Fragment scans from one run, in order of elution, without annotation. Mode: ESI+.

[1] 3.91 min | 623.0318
189.0667 / 93
289.9300 / 86
331.9431 / 145
351.9506 / 103
393.9634 / 258
413.9699 / 149
415.9650 / 139
455.9817 / 216
475.9887 / 263
477.9853 / 417
540.0032 / 1000
541.0063 / 100
558.0153 / 348
623.0314 / 860

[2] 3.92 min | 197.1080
70.0295 / 323
72.0445 / 163
98.0282 / 505
98.9442 / 130
100.0438 / 117
111.9970 / 63
124.0847 / 425
130.9764 / 61
152.0840 / 63
153.0410 / 219
154.0491 / 1000
169.1105 / 235
180.0841 / 56
197.1080 / 284

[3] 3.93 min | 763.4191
70.0301 / 114
86.0271 / 89
86.0635 / 175
120.0529 / 151
129.0738 / 83
155.0568 / 106
171.0533 / 115
183.1289 / 83
189.0661 / 1000
190.0736 / 107
211.1250 / 119
229.1360 / 169
263.1241 / 168
360.1823 / 224

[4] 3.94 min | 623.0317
189.0658 / 222
289.9307 / 77
331.9437 / 116
351.9491 / 85
393.9629 / 231
413.9701 / 143
415.9664 / 142
455.9817 / 192
475.9893 / 217
477.9846 / 392
540.0034 / 1000
541.0051 / 94
558.0143 / 333
623.0309 / 802

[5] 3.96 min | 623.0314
189.0661 / 176
289.9295 / 75
331.9432 / 117
351.9492 / 111
393.9621 / 237
413.9699 / 162
415.9659 / 139
455.9814 / 210
475.9883 / 253
477.9845 / 376
540.0028 / 1000
541.0057 / 94
558.0143 / 320
623.0312 / 821

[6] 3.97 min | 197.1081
70.0288 / 519
72.0455 / 195
79.0192 / 100
98.0277 / 513
100.0448 / 150
124.0841 / 521
126.0514 / 92
130.9791 / 75
141.1120 / 129
153.0406 / 188
154.0491 / 1000
155.0526 / 81
169.1106 / 321
197.1063 / 359

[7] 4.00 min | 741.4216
86.0626 / 72
120.0522 / 55
171.0538 / 67
189.0664 / 55
227.0988 / 130
231.1512 / 58
255.0973 / 528
283.0941 / 1000
284.0971 / 188
380.1517 / 853
381.1562 / 215
465.2465 / 86
493.2387 / 188
494.2422 / 77

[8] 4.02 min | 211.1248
70.0297 / 259
86.0635 / 181
98.0289 / 396
114.0614 / 115
115.0266 / 91
138.1013 / 280
154.0495 / 411
167.0378 / 159
168.0456 / 157
169.0532 / 1000
183.1264 / 121
192.0470 / 98
193.0556 / 819
211.1257 / 391

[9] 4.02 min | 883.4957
86.0630 / 460
120.0525 / 418
129.0755 / 228
186.1015 / 223
205.0771 / 232
223.0890 / 295
229.1006 / 229
328.1752 / 1000
370.1663 / 507
427.2490 / 315
556.2977 / 232
668.3767 / 331
781.4645 / 349
883.4959 / 223

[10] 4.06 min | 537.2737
70.0290 / 496
84.0465 / 295
110.0422 / 234
120.0528 / 473
129.0748 / 540
136.0482 / 252
169.1109 / 450
197.1096 / 233
217.1149 / 206
226.1371 / 569
229.1363 / 206
263.1237 / 1000
326.1586 / 223
535.3198 / 421

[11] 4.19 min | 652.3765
86.0636 / 1000
129.0757 / 447
173.1060 / 446
187.0506 / 299
201.1022 / 398
204.0779 / 540
216.1149 / 435
258.1292 / 461
329.2082 / 303
386.1951 / 421
442.3000 / 406
471.2867 / 349
499.2830 / 292
645.3912 / 711

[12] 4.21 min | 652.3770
70.0311 / 490
86.0626 / 1000
127.0591 / 306
129.0749 / 646
171.0536 / 423
173.1068 / 465
201.1037 / 392
204.0773 / 380
258.1289 / 308
263.1247 / 695
329.2062 / 355
386.1934 / 354
499.2808 / 393
645.3919 / 505

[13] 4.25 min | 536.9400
70.0302 / 341
84.0467 / 236
110.0409 / 187
120.0519 / 168
129.0749 / 354
136.0489 / 169
169.1100 / 313
181.0757 / 144
197.1097 / 172
226.1386 / 313
263.1232 / 1000
264.1259 / 219
371.1677 / 188
535.3206 / 281

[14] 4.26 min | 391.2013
84.0478 / 28
86.0628 / 14
95.0553 / 16
110.0410 / 17
129.0751 / 15
130.9734 / 16
145.0767 / 15
148.9865 / 31
173.1092 / 14
197.1066 / 22
199.0830 / 13
237.1068 / 14
389.2117 / 157
391.2003 / 1000

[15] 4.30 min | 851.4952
86.0634 / 262
169.1107 / 452
183.1271 / 330
211.1254 / 346
231.1524 / 431
338.1248 / 306
341.1727 / 209
360.1820 / 170
409.2017 / 467
437.1972 / 1000
438.1991 / 183
441.3023 / 313
550.2805 / 355
607.3032 / 217

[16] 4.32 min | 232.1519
86.0273 / 70
91.0213 / 245
93.0393 / 44
98.0284 / 183
103.0251 / 38
104.0316 / 48
107.0577 / 42
117.0422 / 114
119.0565 / 1000
120.0570 / 58
126.0643 / 53
130.9743 / 132
145.0745 / 74
232.1530 / 226

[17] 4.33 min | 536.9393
70.0295 / 354
84.0481 / 191
120.0529 / 169
129.0751 / 522
136.0489 / 273
166.0640 / 161
169.1099 / 372
195.0920 / 170
217.1138 / 227
226.1372 / 396
240.1180 / 236
263.1245 / 1000
389.1759 / 182
535.3206 / 273

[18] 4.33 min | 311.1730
84.0484 / 51
107.0543 / 62
111.0139 / 92
120.0551 / 60
125.0314 / 90
153.0309 / 352
181.0295 / 55
181.0994 / 68
191.0859 / 140
193.0656 / 64
209.0986 / 1000
210.1011 / 130
237.0973 / 146
309.1185 / 85

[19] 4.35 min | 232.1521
86.0253 / 36
91.0221 / 231
98.0300 / 192
98.9440 / 37
105.0381 / 36
117.0407 / 104
119.0564 / 1000
120.0606 / 86
126.0653 / 81
130.9748 / 64
137.0223 / 38
147.0964 / 52
148.9870 / 105
232.1521 / 290

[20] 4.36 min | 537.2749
70.0298 / 337
84.0468 / 285
115.0586 / 180
120.0519 / 201
129.0756 / 518
136.0480 / 203
169.1112 / 228
217.1157 / 170
226.1385 / 267
263.1246 / 1000
264.1302 / 193
326.1586 / 195
389.1776 / 174
535.3239 / 356

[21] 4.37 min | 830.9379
86.0634 / 194
129.0757 / 233
188.0494 / 247
231.0618 / 588
302.1041 / 619
333.1808 / 518
334.1830 / 200
341.1706 / 364
399.1246 / 300
417.1371 / 1000
418.1419 / 234
530.2242 / 655
531.2322 / 209
643.3065 / 374

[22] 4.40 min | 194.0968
70.0299 / 103
98.0299 / 130
100.0451 / 51
106.0359 / 71
124.0840 / 76
134.0333 / 906
135.0365 / 106
150.0294 / 315
151.0376 / 1000
153.0407 / 62
154.0480 / 211
166.0629 / 204
169.1100 / 95
179.0708 / 239

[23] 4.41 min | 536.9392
70.0290 / 397
84.0474 / 247
120.0528 / 252
129.0750 / 341
166.0644 / 191
169.1111 / 393
171.0538 / 139
226.1369 / 435
240.1193 / 134
263.1237 / 1000
264.1291 / 158
326.1609 / 139
389.1791 / 182
535.3259 / 251

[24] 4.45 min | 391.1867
154.9915 / 71
211.0593 / 329
212.0631 / 71
227.0555 / 104
303.0919 / 57
318.1156 / 149
335.1202 / 261
336.1239 / 64
359.1582 / 549
360.1634 / 155
374.1824 / 971
375.1866 / 276
376.1842 / 61
391.1861 / 1000

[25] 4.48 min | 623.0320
289.9312 / 70
331.9430 / 128
351.9502 / 93
353.9466 / 55
393.9632 / 246
413.9704 / 154
415.9645 / 145
455.9821 / 202
475.9887 / 247
477.9853 / 375
540.0038 / 1000
541.0060 / 89
558.0154 / 328
623.0312 / 819

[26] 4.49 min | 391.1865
154.9919 / 71
211.0595 / 289
212.0612 / 54
227.0534 / 63
303.0903 / 47
318.1198 / 152
335.1210 / 218
359.1585 / 438
360.1594 / 96
374.1817 / 1000
375.1863 / 238
376.1848 / 46
389.2169 / 94
391.1866 / 998

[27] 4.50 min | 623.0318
289.9296 / 69
331.9435 / 141
351.9508 / 111
393.9634 / 235
413.9699 / 156
415.9653 / 139
455.9817 / 204
457.9779 / 64
475.9887 / 218
477.9848 / 379
540.0036 / 1000
541.0055 / 86
558.0146 / 334
623.0312 / 850

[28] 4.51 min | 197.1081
70.0294 / 424
72.0461 / 174
98.0289 / 521
100.0451 / 82
111.9967 / 115
124.0830 / 306
125.0860 / 58
126.0134 / 62
141.1120 / 158
153.0408 / 149
154.0487 / 1000
169.1091 / 299
179.0937 / 70
197.1088 / 239

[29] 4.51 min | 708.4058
86.0635 / 522
104.0219 / 632
129.0751 / 667
228.1143 / 239
260.1821 / 629
263.0719 / 254
291.0690 / 773
300.1437 / 335
373.2721 / 272
376.1638 / 282
404.1596 / 1000
475.1975 / 326
590.2288 / 290
600.4049 / 347

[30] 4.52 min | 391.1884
70.0287 / 531
84.0490 / 328
103.0249 / 293
110.0394 / 438
129.0762 / 356
130.9733 / 742
148.9877 / 762
166.9975 / 344
211.0604 / 445
359.1589 / 555
374.1815 / 1000
375.1877 / 480
376.1728 / 375
389.2170 / 438

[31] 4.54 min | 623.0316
289.9296 / 62
331.9427 / 134
351.9503 / 85
393.9633 / 210
413.9703 / 154
415.9665 / 137
455.9819 / 196
457.9778 / 54
475.9886 / 209
477.9846 / 409
540.0032 / 1000
541.0048 / 88
558.0145 / 323
623.0312 / 850

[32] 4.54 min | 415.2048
91.0206 / 23
107.0557 / 96
119.0568 / 1000
120.0605 / 121
133.0367 / 23
135.0534 / 130
136.0584 / 27

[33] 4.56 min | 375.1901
154.9920 / 44
179.0309 / 60
195.0634 / 37
211.0595 / 167
212.0641 / 26
302.1214 / 57
319.1248 / 115
343.1624 / 503
344.1658 / 144
345.1620 / 30
358.1865 / 867
359.1902 / 251
360.1868 / 51
375.1898 / 1000

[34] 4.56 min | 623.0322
289.9303 / 58
331.9432 / 129
351.9508 / 92
393.9629 / 221
413.9698 / 141
415.9659 / 138
455.9815 / 197
457.9783 / 71
475.9888 / 212
477.9847 / 368
540.0034 / 1000
541.0044 / 88
558.0138 / 307
623.0314 / 887

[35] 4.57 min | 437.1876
110.0419 / 22
303.1078 / 19
358.1865 / 27
375.1900 / 64
376.1932 / 25
397.1729 / 609
398.1765 / 137
399.1743 / 28
412.1759 / 27
415.1835 / 132
416.1882 / 26
421.1793 / 33
435.2684 / 18
437.1874 / 1000

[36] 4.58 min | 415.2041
91.0224 / 44
107.0557 / 86
117.0415 / 24
119.0571 / 1000
120.0594 / 123
133.0379 / 22
135.0534 / 141
375.1920 / 30

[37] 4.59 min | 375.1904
154.9921 / 48
179.0308 / 101
195.0633 / 53
211.0597 / 193
287.0965 / 40
302.1208 / 79
319.1248 / 111
343.1628 / 729
344.1659 / 195
345.1628 / 43
358.1866 / 1000
359.1899 / 273
360.1873 / 62
375.1900 / 875

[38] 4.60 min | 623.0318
289.9295 / 73
331.9424 / 131
351.9510 / 87
393.9627 / 248
413.9694 / 130
415.9652 / 135
455.9815 / 197
457.9774 / 63
475.9889 / 234
477.9844 / 370
540.0035 / 1000
541.0048 / 86
558.0146 / 341
623.0308 / 942

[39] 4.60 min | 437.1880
70.0289 / 32
110.0415 / 39
129.0731 / 64
203.1582 / 30
358.1857 / 66
375.1920 / 93
397.1728 / 1000
398.1761 / 251
399.1726 / 44
415.1823 / 240
416.1872 / 53
421.6827 / 33
435.2618 / 50
437.1866 / 281

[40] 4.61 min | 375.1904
154.9916 / 51
179.0305 / 97
195.0634 / 54
211.0599 / 190
287.0969 / 39
302.1211 / 76
319.1242 / 111
343.1627 / 714
344.1660 / 197
345.1620 / 47
358.1868 / 1000
359.1898 / 293
360.1875 / 65
375.1901 / 967

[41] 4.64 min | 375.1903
154.9912 / 41
179.0307 / 115
195.0632 / 72
211.0596 / 178
212.0636 / 42
302.1205 / 78
319.1243 / 102
343.1623 / 807
344.1655 / 222
345.1612 / 53
358.1865 / 1000
359.1897 / 284
360.1873 / 65
375.1902 / 836

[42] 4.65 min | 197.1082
70.0289 / 471
72.0456 / 207
91.0237 / 119
95.0159 / 96
98.0286 / 724
100.0438 / 111
111.9970 / 85
116.9564 / 130
124.0846 / 447
141.1121 / 162
153.0393 / 114
154.0489 / 1000
169.1106 / 265
197.1082 / 432

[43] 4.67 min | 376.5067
110.0401 / 53
130.9746 / 183
148.9875 / 214
166.9997 / 64
211.0603 / 209
223.0297 / 193
302.1206 / 54
318.2257 / 70
319.1243 / 83
343.1630 / 299
344.1637 / 58
358.1862 / 1000
359.1906 / 143
360.1895 / 103

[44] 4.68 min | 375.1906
84.0493 / 76
120.0541 / 105
129.0765 / 182
130.9749 / 197
148.9861 / 269
166.9989 / 142
167.0825 / 81
211.0598 / 226
223.0311 / 127
343.1616 / 861
344.1703 / 104
358.1868 / 1000
359.1865 / 244
375.1899 / 914

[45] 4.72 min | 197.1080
70.0297 / 308
72.0441 / 167
77.0031 / 117
91.0211 / 146
98.0286 / 411
100.0432 / 114
105.0024 / 461
119.0223 / 185
124.0846 / 316
141.1144 / 168
153.0415 / 189
154.0489 / 1000
169.1097 / 299
197.1082 / 267

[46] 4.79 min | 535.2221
70.0289 / 174
84.0468 / 145
129.0748 / 228
226.1365 / 112
263.1237 / 185
367.1389 / 99
405.1590 / 183
423.1667 / 176
443.1680 / 193
461.1828 / 1000
462.1840 / 163
479.1954 / 258
532.3701 / 101
533.3746 / 192

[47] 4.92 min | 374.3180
84.0454 / 39
109.0701 / 59
129.0765 / 80
130.9745 / 205
148.9872 / 176
167.0004 / 95
223.0316 / 103
255.2159 / 1000
256.2207 / 284
318.2314 / 44
344.1603 / 39
358.1878 / 45

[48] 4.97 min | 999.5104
120.0512 / 24
184.0872 / 34
212.0837 / 183
247.0866 / 65
310.0901 / 27
326.1356 / 31
327.1187 / 176
328.1203 / 27
344.1461 / 1000
345.1485 / 157
362.0936 / 67
509.1683 / 103
608.2357 / 86
644.2625 / 62

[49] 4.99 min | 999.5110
120.0520 / 32
212.0845 / 184
213.0850 / 31
247.0876 / 114
326.1346 / 41
327.1196 / 200
344.0806 / 41
344.1465 / 1000
345.1496 / 198
362.0941 / 75
509.1641 / 124
510.1705 / 30
608.2404 / 68
644.2618 / 64

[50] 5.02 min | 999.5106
120.0525 / 45
184.0859 / 32
212.0834 / 207
230.0616 / 31
247.0890 / 55
326.1339 / 41
327.1205 / 183
344.0816 / 41
344.1470 / 1000
345.1489 / 167
362.0908 / 67
509.1688 / 128
608.2396 / 90
644.2621 / 49

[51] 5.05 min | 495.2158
105.0028 / 572
106.0065 / 58
130.9746 / 32
154.9888 / 51
184.0505 / 110
195.0620 / 41
211.0591 / 173
212.0621 / 33
373.1753 / 41
374.1802 / 28
439.1508 / 146
440.1617 / 33
478.2130 / 66
495.2159 / 1000

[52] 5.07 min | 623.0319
289.9302 / 92
331.9427 / 129
351.9511 / 94
353.9464 / 63
393.9630 / 265
413.9697 / 163
415.9651 / 139
455.9819 / 206
475.9895 / 256
477.9848 / 380
540.0038 / 1000
541.0073 / 82
558.0149 / 332
623.0319 / 808

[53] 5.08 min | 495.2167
105.0029 / 684
106.0069 / 69
154.9904 / 19
195.0640 / 44
196.0701 / 19
211.0594 / 178
373.1761 / 56
374.1815 / 28
439.1510 / 155
440.1544 / 54
475.2016 / 20
478.2122 / 70
479.2170 / 32
495.2164 / 1000

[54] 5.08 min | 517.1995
86.0643 / 19
104.0759 / 23
129.0716 / 19
130.9751 / 17
148.9876 / 23
155.0551 / 19
166.9586 / 17
184.0517 / 90
187.0861 / 17
201.1007 / 18
475.2014 / 21
515.3682 / 70
517.1980 / 1000

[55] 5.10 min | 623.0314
289.9305 / 78
331.9431 / 143
351.9507 / 90
393.9624 / 256
413.9704 / 145
415.9654 / 150
455.9822 / 202
457.9788 / 68
475.9887 / 242
477.9846 / 394
540.0036 / 1000
541.0054 / 104
558.0145 / 364
623.0314 / 754

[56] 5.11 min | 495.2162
105.0033 / 724
106.0074 / 73
129.0752 / 30
195.0632 / 59
196.0696 / 26
211.0597 / 212
212.0637 / 44
318.1187 / 35
373.1761 / 71
422.1469 / 34
439.1516 / 157
478.2087 / 47
479.2169 / 47
495.2161 / 1000

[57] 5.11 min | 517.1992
86.0621 / 94
87.0678 / 49
104.0734 / 50
120.0517 / 48
130.9753 / 57
148.9864 / 98
171.0508 / 42
184.0521 / 145
329.1707 / 46
443.1844 / 44
515.3620 / 118
517.1990 / 1000

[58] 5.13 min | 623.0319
289.9290 / 84
331.9432 / 128
351.9512 / 92
393.9627 / 241
413.9690 / 149
415.9660 / 141
455.9824 / 200
457.9782 / 68
475.9897 / 224
477.9849 / 373
540.0038 / 1000
541.0072 / 91
558.0147 / 298
623.0314 / 795

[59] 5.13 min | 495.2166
105.0030 / 901
106.0079 / 77
129.0750 / 59
130.9740 / 98
148.9889 / 56
195.0652 / 60
211.0587 / 167
327.2770 / 148
373.1765 / 61
439.1550 / 232
440.1566 / 86
478.2083 / 56
493.3114 / 108
495.2139 / 1000

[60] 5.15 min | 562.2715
115.0572 / 40
120.0535 / 68
129.0733 / 53
130.9762 / 79
148.9860 / 76
244.0704 / 64
245.0969 / 28
263.1234 / 76
283.2494 / 1000
284.2524 / 289
285.2522 / 33
482.3151 / 48
489.2169 / 33
559.3179 / 31

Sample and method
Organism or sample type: Staphylococcus sp.
Acquired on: impact HD
Medium: TSB
Material: culture extract of skin isolate
Setting: human skin isolate
Extract: SPE HLB, 100% MeOH elution
Project: Human Skin Microbiome Isolates
